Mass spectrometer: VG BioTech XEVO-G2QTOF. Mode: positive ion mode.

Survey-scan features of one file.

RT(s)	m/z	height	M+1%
695	635.437	3.4e2	-
695	275.130	2.3e2	-
697	457.326	7.0e2	47
697	568.481	5.2e2	-
697	502.356	3.4e2	-
697	700.540	2.2e2	69
697	525.212	2.1e2	-
697	833.649	2.0e2	-
697	480.329	1.8e2	-
697	552.488	1.3e2	-
697	279.096	1.2e2	-
698	589.396	4.3e2	-
698	606.293	2.5e2	-
698	759.414	2.2e2	-
698	363.156	1.8e2	-
698	236.965	1.3e2	-
699	413.302	6.6e2	22
699	365.179	3.0e2	-
700	501.352	8.3e2	-
700	678.446	2.4e2	-
700	70.065	1.8e2	-
700	621.261	1.7e2	-
700	565.150	1.5e2	-
701	158.117	6.7e2	-
701	419.318	4.5e2	-
701	335.197	4.3e2	-
701	509.221	2.1e2	-
701	381.158	1.6e2	-
701	142.098	1.3e2	-
701	135.080	7.0e2	-
701	242.285	2.5e2	-
701	534.316	2.0e2	-
701	509.239	1.8e2	-
701	305.096	1.4e2	-
702	365.165	3.5e2	-
702	170.095	2.1e2	-
702	231.097	2.0e2	-
702	235.177	1.9e2	-
702	854.581	1.8e2	-
702	100.076	1.6e2	-
703	457.270	5.9e2	-
703	677.476	2.6e2	-
703	353.200	2.2e2	-
703	200.126	1.6e2	-
705	637.402	3.2e2	-
705	207.159	2.9e2	-
705	136.018	2.0e2	-
705	122.925	1.9e2	-
705	441.271	1.4e2	-
705	633.459	2.6e2	-
705	149.020	1.5e2	-
706	525.240	3.0e2	-
706	159.120	1.6e2	-
706	102.075	1.5e2	-
706	349.124	1.4e2	-
707	363.162	1.9e2	-
707	234.959	1.5e2	-
707	143.131	1.2e2	-
708	182.191	1.5e2	-
708	121.061	1.3e2	-
708	354.412	4.2e2	-
708	351.195	3.8e2	-
708	254.153	3.3e2	-
708	637.416	3.1e2	-
708	236.964	2.5e2	-
708	593.272	2.4e2	57
708	235.182	2.3e2	-
708	659.218	2.1e2	-
708	241.164	1.7e2	-
708	635.419	1.4e2	-
709	112.087	4.0e2	-
709	146.983	3.3e2	-
709	526.228	3.3e2	-
709	235.178	2.7e2	-
709	202.183	2.6e2	-
709	659.230	2.0e2	-
709	277.103	2.0e2	-
709	383.177	2.0e2	-
709	363.149	1.5e2	-
709	189.963	1.3e2	-
709	321.139	1.3e2	-
710	354.408	4.9e2	-
710	367.183	3.7e2	-
710	242.281	2.3e2	-
710	381.168	2.2e2	-
710	111.116	2.1e2	-
710	347.181	2.1e2	-
710	383.182	1.7e2	-
710	275.122	1.7e2	-
710	593.281	1.6e2	-
710	589.416	1.5e2	-
710	353.209	3.6e2	-
710	707.366	2.5e2	-
710	809.528	1.9e2	-
710	279.097	1.8e2	-
710	765.521	1.7e2	45
712	289.140	6.3e2	-
712	787.446	5.6e2	76
712	816.483	4.8e2	-
712	240.159	4.7e2	-
